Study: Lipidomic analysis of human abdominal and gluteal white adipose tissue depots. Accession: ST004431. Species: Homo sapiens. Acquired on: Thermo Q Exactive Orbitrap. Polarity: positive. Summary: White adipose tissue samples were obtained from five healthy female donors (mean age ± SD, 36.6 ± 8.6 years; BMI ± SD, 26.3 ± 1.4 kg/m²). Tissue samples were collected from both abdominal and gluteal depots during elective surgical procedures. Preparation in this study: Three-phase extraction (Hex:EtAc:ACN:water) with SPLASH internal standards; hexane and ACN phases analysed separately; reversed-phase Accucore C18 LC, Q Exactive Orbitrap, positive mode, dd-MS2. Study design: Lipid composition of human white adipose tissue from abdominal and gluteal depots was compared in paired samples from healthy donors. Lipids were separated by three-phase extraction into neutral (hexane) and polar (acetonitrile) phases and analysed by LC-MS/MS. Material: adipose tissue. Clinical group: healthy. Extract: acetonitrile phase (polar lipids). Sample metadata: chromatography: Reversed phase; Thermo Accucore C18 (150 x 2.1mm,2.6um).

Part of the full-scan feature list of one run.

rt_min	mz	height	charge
29.02	305.1733	6.8e4	-
29.02	829.7269	6.3e4	-
29.07	335.2211	8.2e4	-
29.07	271.1159	7.0e4	-
29.11	541.4514	8.0e4	-
29.11	269.1373	6.3e4	-
29.15	674.4123	1.6e5	-
29.15	701.2560	8.0e4	-
29.15	556.9443	7.4e4	-
29.15	640.5887	7.2e4	-
29.15	738.6256	7.1e4	-
29.15	475.4156	6.8e4	-
29.15	687.2021	6.5e4	-
29.20	882.7640	5.9e4	-
29.24	293.1965	1.5e5	-
29.24	507.8604	9.5e4	-
29.24	279.1805	9.5e4	-
29.24	333.3351	7.3e4	-
29.24	532.3854	6.0e4	-
29.29	314.2777	1.2e5	-
29.29	432.3328	1.1e5	-
29.29	283.2269	8.6e4	-
29.29	504.3910	7.2e4	-
29.29	283.1527	7.1e4	-
29.29	550.5120	6.2e4	-
29.29	659.5143	6.2e4	-
29.29	593.5992	6.1e4	-
29.29	486.3797	6.0e4	-
29.33	259.1909	1.8e5	-
29.33	493.1231	6.0e4	-
29.38	538.8006	1.4e5	-
29.38	274.8818	1.1e5	-
29.38	336.2387	7.3e4	-
29.38	684.6129	6.4e4	-
29.42	273.2623	1.3e5	-
29.42	832.2419	7.1e4	-
29.42	332.8404	6.3e4	-
29.51	439.8727	1.1e5	-
29.51	665.4617	9.4e4	-
29.51	640.4634	5.9e4	-
29.51	362.2908	5.6e4	-
29.55	415.2734	3.2e5	-
29.55	426.2189	7.9e4	-
29.55	514.4104	7.1e4	-
29.55	863.7541	6.8e4	-
29.55	310.2380	6.0e4	-
29.60	255.2323	1.9e5	-
29.60	289.2743	1.2e5	-
29.60	550.2188	1.1e5	-
29.60	353.2307	8.3e4	-
29.60	624.9316	7.4e4	-
29.64	363.3111	9.5e4	-
29.64	710.6302	5.9e4	-
29.68	432.2816	7.1e4	-
29.68	837.7369	7.0e4	-
29.68	559.5164	6.9e4	-
29.68	275.2009	6.8e4	-
29.68	894.8108	6.7e4	-
29.68	913.7871	6.1e4	-
29.73	251.0007	2.7e5	-
29.73	329.3612	6.0e4	-
29.77	552.1981	9.6e4	-
29.82	252.1892	1.2e5	-
29.82	470.3337	8.6e4	-
29.82	408.9175	6.4e4	-
29.82	295.2126	5.9e4	-
29.86	469.3939	1.1e5	-
29.86	531.4092	8.0e4	-
29.86	688.5220	7.0e4	-
29.86	504.3211	6.8e4	-
29.91	412.8540	3.6e5	-
29.91	504.3911	7.1e4	-
29.91	537.1674	6.5e4	-
29.91	272.2225	6.2e4	-
29.95	486.3797	6.4e4	-
29.95	701.2555	6.3e4	-
29.99	752.6408	7.0e4	-
29.99	281.2117	7.0e4	-
29.99	518.3702	5.8e4	-
30.04	615.4868	9.3e4	-
30.04	565.8197	8.0e4	-
30.04	623.3048	7.0e4	-
30.08	284.9938	1.5e5	-
30.08	546.9158	8.1e4	-
30.08	367.2468	7.4e4	-
30.08	352.2467	6.7e4	-
30.08	351.2530	6.6e4	-
30.13	956.7560	5.8e4	-
30.17	478.9281	8.4e4	-
30.17	846.4861	7.5e4	-
30.17	282.2797	7.2e4	-
30.17	413.2385	5.7e4	-
30.21	604.7910	1.4e5	-
30.21	638.3098	7.1e4	-
30.21	684.6129	7.0e4	-
30.21	740.6404	6.9e4	-
30.21	267.1208	6.4e4	-
30.21	601.4718	6.2e4	-
30.26	335.2568	7.9e4	-
30.26	797.7429	6.8e4	-
